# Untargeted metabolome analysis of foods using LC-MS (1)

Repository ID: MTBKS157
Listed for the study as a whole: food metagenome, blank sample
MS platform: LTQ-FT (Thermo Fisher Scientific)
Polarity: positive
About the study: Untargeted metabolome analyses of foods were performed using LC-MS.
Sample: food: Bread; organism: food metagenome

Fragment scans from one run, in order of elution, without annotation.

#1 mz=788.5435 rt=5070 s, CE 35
mz,intensity
603.536,100
604.581,69

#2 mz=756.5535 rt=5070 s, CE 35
mz,intensity
241.253,4
319.313,11
330.086,3
393.817,4
476.957,4
495.217,7
496.505,24
500.439,20
502.762,7
518.477,4
548.514,14
573.692,3
613.517,16
614.456,100
615.673,10
688.286,4
695.555,6
697.470,9
703.344,6
737.638,8
738.817,7

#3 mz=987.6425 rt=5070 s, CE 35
mz,intensity
476.453,33
494.414,100
508.409,16
597.548,8
928.667,4
951.575,3

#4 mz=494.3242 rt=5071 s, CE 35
mz,intensity
184.024,21
185.026,7
186.076,4
476.549,10
477.425,58
478.418,100

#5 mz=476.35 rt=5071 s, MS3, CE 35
mz,intensity
166.132,11
180.988,91
184.093,3
197.068,2
219.162,6
237.404,3
251.523,2
417.212,100

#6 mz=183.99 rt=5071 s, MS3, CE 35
mz,intensity
59.997,23
85.340,39
86.104,90
104.232,12
124.978,100

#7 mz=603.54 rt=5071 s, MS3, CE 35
mz,intensity
156.705,14
247.066,23
263.361,100
265.176,53
276.841,12
284.568,44
489.850,33
585.643,10

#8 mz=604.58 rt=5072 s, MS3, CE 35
mz,intensity
175.368,14
177.338,15
203.248,25
241.645,36
264.092,14
264.864,63
267.221,34
267.964,21
302.617,28
319.156,100
320.492,43
403.231,21
415.441,9

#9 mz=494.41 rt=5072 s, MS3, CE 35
mz,intensity
184.053,27
476.420,100

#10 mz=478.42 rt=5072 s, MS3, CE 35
mz,intensity
180.980,25
182.155,22
183.080,18
189.248,4
219.263,13
220.283,10
228.160,7
268.229,10
295.252,10
418.283,30
419.405,100
431.969,4
460.429,2

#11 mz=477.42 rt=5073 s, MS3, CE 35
mz,intensity
136.031,7
145.043,16
150.226,10
162.968,18
181.046,100
182.002,39
183.001,3
198.788,12
237.279,9
238.164,4
282.026,3
294.357,8
312.868,15
335.992,3
378.854,5
417.219,11
418.402,71
419.127,6

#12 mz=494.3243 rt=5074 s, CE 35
mz,intensity
184.019,17
476.388,100
